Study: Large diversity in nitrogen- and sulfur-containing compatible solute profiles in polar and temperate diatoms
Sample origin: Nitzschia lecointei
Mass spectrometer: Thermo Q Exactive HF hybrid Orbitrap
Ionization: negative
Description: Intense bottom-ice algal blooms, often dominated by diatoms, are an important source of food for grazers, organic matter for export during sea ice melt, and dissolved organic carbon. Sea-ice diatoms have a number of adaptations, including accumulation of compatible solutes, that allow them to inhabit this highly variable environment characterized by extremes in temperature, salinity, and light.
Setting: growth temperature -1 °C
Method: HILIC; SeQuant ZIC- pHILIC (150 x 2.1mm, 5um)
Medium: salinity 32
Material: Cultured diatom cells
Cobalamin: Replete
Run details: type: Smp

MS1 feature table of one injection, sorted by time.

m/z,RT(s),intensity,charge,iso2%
177.078,616,9.0e4,-,-
163.024,616,8.6e4,-,-
144.975,616,8.2e4,-,-
74.024,617,4.5e5,-,-
72.008,617,1.7e5,-,-
132.029,617,1.4e5,-,-
119.034,618,1.4e5,-,-
113.023,618,1.2e5,-,-
143.034,618,1.1e5,-,-
110.993,618,8.1e4,-,-
61.115,619,4.7e5,-,-
328.125,619,2.6e5,-,-
73.028,619,1.2e5,-,-
87.019,619,1.1e5,-,-
313.040,620,8.4e4,-,-
61.998,621,1.9e5,-,-
61.016,623,6.6e5,-,-
101.023,623,4.6e5,-,-
210.059,623,2.8e5,-,-
209.066,623,2.1e5,-,-
89.023,623,2.0e5,-,-
72.992,623,1.8e5,-,-
99.019,623,1.4e5,-,-
254.698,623,1.0e5,-,-
61.027,624,3.2e5,-,-
295.049,624,1.4e5,-,-
80.916,624,8.5e4,-,-
113.023,624,8.2e4,-,-
137.940,624,1.0e5,-,-
61.115,625,5.1e5,-,-
283.637,625,1.1e5,-,-
191.056,625,8.3e4,-,-
372.151,626,2.6e5,-,-
193.035,626,1.7e5,-,-
125.035,626,1.3e5,-,-
163.024,626,1.0e5,-,-
166.022,627,5.6e5,-,-
68.013,627,3.0e5,-,-
347.096,627,1.4e5,-,-
507.193,628,4.9e5,1,-
60.975,628,1.4e5,-,-
65.013,629,5.4e5,-,-
110.035,629,2.6e5,-,-
227.429,629,1.9e5,-,-
97.040,629,1.6e5,-,-
275.063,629,1.2e5,-,-
291.067,630,4.2e5,-,-
154.017,630,3.3e5,-,-
316.089,631,2.7e5,-,-
269.065,631,1.6e5,-,-
113.023,632,1.3e5,-,-
120.056,632,7.1e5,-,-
105.045,632,6.3e5,-,-
130.040,632,6.1e5,-,-
148.051,632,5.7e5,-,-
131.035,632,5.4e5,-,-
121.051,632,5.1e5,-,-
171.067,632,5.0e5,-,-
157.051,632,4.5e5,-,-
275.075,632,2.6e5,-,-
162.066,632,2.3e5,-,-
146.035,632,1.9e5,-,-
242.015,632,1.4e5,-,-
115.003,632,1.0e5,-,-
118.040,633,5.4e5,-,-
429.162,633,2.7e5,-,-
131.070,634,1.8e5,-,-
197.043,635,6.4e5,-,-
214.080,635,1.9e5,-,-
107.043,636,4.4e5,-,-
61.036,636,2.6e5,-,-
410.204,636,2.5e5,-,-
187.061,636,1.9e5,-,-
61.007,636,1.8e5,-,-
143.034,636,1.1e5,-,-
197.030,637,2.5e5,-,-
409.160,637,1.6e5,-,-
278.125,637,1.2e5,-,-
373.112,638,2.4e5,-,-
87.019,638,1.1e5,-,-
111.068,638,7.4e4,-,-
316.163,639,5.0e5,-,-
157.123,639,2.4e5,-,-
191.038,639,1.4e5,-,-
93.045,640,2.9e5,-,-
157.011,640,1.1e5,-,-
163.024,640,1.0e5,-,-
96.976,641,6.7e5,-,-
61.027,641,2.8e5,-,-
96.984,641,1.8e5,-,-
112.039,641,1.7e5,-,-
77.968,641,1.6e5,-,-
164.035,642,1.5e5,-,-
174.954,643,3.3e5,-,-
60.974,643,1.9e5,-,-
72.992,643,1.3e5,-,-
134.960,643,1.2e5,-,-
115.039,643,9.6e4,-,-
173.957,644,4.3e5,-,-
92.049,644,2.4e5,-,-
171.011,644,2.2e5,-,-
156.943,644,2.1e5,-,-
177.040,644,1.4e5,-,-
329.024,644,1.1e5,-,-
181.014,645,3.5e5,-,-
61.998,645,1.9e5,-,-
144.056,645,1.7e5,-,-
172.062,645,1.4e5,-,-
111.019,645,1.4e5,-,-
152.046,645,1.0e5,-,-
93.008,645,9.2e4,-,-
304.145,646,5.3e5,-,-
232.924,646,3.8e5,-,-
208.934,646,3.0e5,-,-
154.017,646,1.6e5,-,-
194.905,647,3.1e5,-,-
214.080,647,2.0e5,-,-
101.060,647,1.4e5,-,-
61.017,647,5.1e5,-,-
283.264,647,3.9e5,-,-
310.902,647,1.3e5,-,-
143.107,647,1.2e5,-,-
305.012,648,2.8e5,-,-
155.946,648,2.0e5,-,-
61.017,649,6.8e5,-,-
113.035,649,3.8e5,-,-
60.869,649,3.5e5,-,-
60.957,649,3.1e5,-,-
210.931,649,1.4e5,-,-
194.939,649,1.4e5,-,-
123.055,650,6.8e5,-,-
136.051,650,6.6e5,-,-
92.024,650,6.0e5,-,-
82.040,650,5.9e5,-,-
68.013,650,5.9e5,-,-
82.029,650,5.7e5,-,-
148.051,650,5.7e5,-,-
163.062,650,5.3e5,-,-
131.035,650,4.8e5,-,-
157.051,650,4.4e5,-,-
130.040,650,4.1e5,-,-
81.045,650,3.7e5,-,-
65.997,650,3.5e5,-,-
114.019,650,3.3e5,-,-
111.055,650,2.9e5,-,-
124.051,650,2.9e5,-,-
110.035,650,2.7e5,-,-
97.040,650,2.4e5,-,-
135.055,650,1.6e5,-,-
165.077,650,1.3e5,-,-
61.005,651,2.2e5,-,-
215.033,651,2.2e5,-,-
153.027,651,1.3e5,-,-
116.933,651,9.0e4,-,-
116.927,652,5.5e5,-,-
161.045,652,3.7e5,-,-
235.954,652,1.7e5,-,-
100.039,652,1.1e5,-,-
113.023,653,1.4e5,-,-
115.075,653,1.2e5,-,-
131.035,655,3.9e5,-,-
146.071,655,1.5e5,-,-
73.028,655,1.1e5,-,-
61.036,656,3.2e5,-,-
60.869,657,3.7e5,-,-
61.998,657,1.9e5,-,-
207.036,657,1.5e5,-,-
299.098,658,2.6e5,-,-
168.015,658,1.6e5,-,-
206.163,658,1.2e5,-,-
335.095,658,1.1e5,-,-
167.043,658,6.8e5,-,-
91.058,658,4.1e5,-,-
60.979,658,2.2e5,-,-
114.935,658,2.1e5,-,-
143.107,658,1.3e5,-,-
319.027,659,7.4e5,1,-
119.024,659,1.6e5,-,-
61.010,659,1.3e5,-,-
121.051,660,6.8e5,-,-
148.051,660,6.7e5,-,-
134.035,660,6.4e5,-,-
171.067,660,6.2e5,-,-
136.051,660,6.1e5,-,-
118.040,660,5.6e5,-,-
122.035,660,5.2e5,-,-
123.055,660,5.2e5,-,-
159.067,660,5.1e5,-,-
163.062,660,5.0e5,-,-
186.078,660,4.8e5,-,-
133.051,660,4.4e5,-,-
150.066,660,4.4e5,-,-
107.024,660,3.6e5,-,-
162.066,660,3.6e5,-,-
93.008,660,2.9e5,-,-
198.078,660,2.8e5,-,-
108.019,660,2.8e5,-,-
121.040,660,2.4e5,-,-
173.046,660,2.3e5,-,-
137.035,660,2.2e5,-,-
216.089,660,1.8e5,-,-
89.013,660,1.8e5,-,-
313.102,660,1.3e5,-,-
291.131,660,1.2e5,-,-
325.126,661,3.1e5,-,-
116.933,661,1.1e5,-,-
144.066,661,9.8e4,-,-
60.967,662,7.1e5,-,-
61.003,662,5.3e5,-,-
215.067,662,2.0e5,-,-
146.058,662,2.0e5,-,-
115.075,662,1.1e5,-,-
185.041,663,1.4e5,-,-
68.013,664,6.9e5,-,-
82.040,664,6.4e5,-,-
82.029,664,5.1e5,-,-
118.050,664,4.4e5,-,-
138.066,664,3.6e5,-,-
86.024,664,3.5e5,-,-
95.024,664,3.3e5,-,-
149.046,664,2.4e5,-,-
125.035,664,2.3e5,-,-
230.039,664,2.3e5,-,-
272.173,664,2.3e5,-,-
227.432,664,2.2e5,-,-
101.071,664,2.0e5,-,-
96.008,664,1.9e5,-,-
111.019,664,1.6e5,-,-
215.074,667,3.4e5,-,-
77.968,667,8.8e4,-,-
61.115,668,5.4e5,-,-
85.028,668,2.3e5,-,-
214.080,668,2.2e5,-,-
135.944,668,2.2e5,-,-
60.973,668,2.0e5,-,-
283.629,668,8.0e4,-,-
87.044,669,1.5e5,-,-
225.034,669,1.3e5,-,-
201.019,669,1.2e5,-,-
61.027,671,2.9e5,-,-
208.934,671,1.2e5,-,-
235.954,672,9.8e4,-,-
283.637,672,8.7e4,-,-
61.003,673,2.6e5,-,-
164.071,673,1.9e5,-,-
148.051,674,7.3e5,-,-
157.051,674,6.7e5,-,-
136.051,674,6.0e5,-,-
134.035,674,5.9e5,-,-
163.062,674,5.4e5,-,-
122.035,674,5.3e5,-,-
90.009,674,5.0e5,-,-
186.078,674,4.4e5,-,-
150.066,674,4.2e5,-,-
189.078,674,3.9e5,-,-
147.067,674,3.8e5,-,-
198.078,674,3.4e5,-,-
144.056,674,3.4e5,-,-
187.062,674,3.2e5,-,-
135.055,674,3.2e5,-,-
177.078,674,3.0e5,-,-
160.051,674,2.8e5,-,-
116.024,674,2.6e5,-,-
146.071,674,2.6e5,-,-
119.024,674,2.5e5,-,-
121.040,674,2.3e5,-,-
190.073,674,2.3e5,-,-
173.082,674,2.2e5,-,-
173.046,674,2.2e5,-,-
108.056,674,2.1e5,-,-
97.040,674,1.7e5,-,-
137.035,674,1.6e5,-,-
63.999,674,1.4e5,-,-
191.056,674,1.2e5,-,-
61.017,675,4.5e5,-,-
115.003,675,8.3e4,-,-
104.034,676,6.6e5,-,-
157.012,678,1.1e5,-,-
61.005,679,2.7e5,-,-
111.019,679,7.9e4,-,-
60.979,679,2.4e5,-,-
80.916,680,2.2e5,-,-
114.055,680,1.9e5,-,-
61.009,680,1.7e5,-,-
166.022,680,9.0e4,-,-
337.063,681,2.4e5,-,-
315.069,682,3.2e5,-,-
337.051,682,2.2e5,-,-
74.024,682,2.0e5,-,-
320.011,682,1.8e5,-,-
245.971,682,1.5e5,-,-
181.014,682,1.3e5,-,-
174.040,683,4.4e5,-,-
202.003,683,1.5e5,-,-
226.054,684,3.1e5,-,-
61.009,684,1.3e5,-,-
214.080,685,2.5e5,-,-
191.019,685,2.0e5,-,-
96.008,685,1.5e5,-,-
186.025,686,3.1e5,-,-
114.935,686,2.0e5,-,-
145.051,688,6.7e5,-,-
120.056,688,5.5e5,-,-
171.067,688,4.5e5,-,-
123.055,688,3.7e5,-,-
488.163,688,2.4e5,-,-
87.008,688,2.3e5,-,-
84.008,688,2.0e5,-,-
95.024,688,1.8e5,-,-
293.099,688,1.4e5,-,-
183.970,688,8.4e4,-,-
60.947,688,4.1e5,-,-
61.036,688,2.3e5,-,-
131.034,689,6.3e5,-,-
61.115,689,5.6e5,-,-
60.869,689,5.2e5,-,-
487.364,689,1.0e5,-,-
660.252,690,1.5e5,-,-
329.031,691,7.4e5,-,-
147.042,691,2.0e5,-,-
112.998,691,1.6e5,-,-
152.995,692,6.2e5,-,-
428.109,692,3.8e5,-,-
227.433,692,2.2e5,-,-
513.198,692,1.8e5,-,-
181.027,693,4.4e5,-,-
192.988,693,2.4e5,-,-
60.974,693,1.6e5,-,-
60.869,694,5.5e5,-,-
302.101,694,1.1e5,-,-
96.969,695,3.2e5,-,-
125.000,695,2.9e5,-,-
241.072,695,2.7e5,-,-
313.053,695,2.2e5,-,-
167.011,695,1.6e5,-,-
63.999,695,1.5e5,-,-
164.011,696,6.6e5,-,-
92.024,696,6.6e5,-,-
68.013,696,6.1e5,-,-
136.051,696,5.5e5,-,-
82.040,696,4.9e5,-,-
82.029,696,4.9e5,-,-
150.066,696,3.7e5,-,-
123.055,696,3.5e5,-,-
81.045,696,3.5e5,-,-
134.035,696,3.1e5,-,-
107.024,696,2.8e5,-,-
111.055,696,2.6e5,-,-
147.067,696,2.3e5,-,-
138.066,696,1.9e5,-,-
425.131,696,1.5e5,-,-
173.046,696,1.3e5,-,-
122.035,697,4.2e5,-,-
95.024,697,4.2e5,-,-
124.051,697,3.8e5,-,-
99.019,697,2.7e5,-,-
61.004,697,2.6e5,-,-
149.046,697,2.1e5,-,-
100.039,697,1.3e5,-,-
237.002,697,1.2e5,-,-
191.056,697,1.2e5,-,-
116.933,697,1.1e5,-,-
207.051,697,1.7e5,-,-
471.152,698,2.0e5,-,-
74.024,699,2.1e5,-,-
121.043,700,6.0e5,-,-
389.133,700,4.5e5,-,-
175.994,700,2.2e5,-,-
662.103,700,2.2e5,-,-
301.066,700,1.7e5,-,-
177.040,700,9.1e4,-,-
352.997,701,2.5e5,-,-
93.033,701,2.2e5,-,-
354.994,701,1.6e5,-,-
80.916,701,1.4e5,-,-
87.019,701,1.1e5,-,-
157.015,702,6.8e5,-,-
115.003,702,4.7e5,-,-
91.021,702,1.4e5,-,-
61.115,703,4.6e5,-,-
118.040,704,5.2e5,-,-
157.051,704,4.8e5,-,-
114.019,704,3.7e5,-,-
144.056,704,2.6e5,-,-
189.078,704,2.2e5,-,-
172.062,704,1.7e5,-,-
205.072,704,1.4e5,-,-
206.163,704,1.0e5,-,-
112.039,704,9.3e4,-,-
287.050,705,6.4e5,-,-
61.017,705,5.5e5,-,-
130.040,705,5.5e5,-,-
148.051,705,5.4e5,-,-
131.035,705,5.2e5,-,-
120.056,705,5.2e5,-,-
171.067,705,4.8e5,-,-
163.062,705,4.3e5,-,-
186.078,705,3.2e5,-,-
133.051,705,3.1e5,-,-
175.062,705,2.8e5,-,-
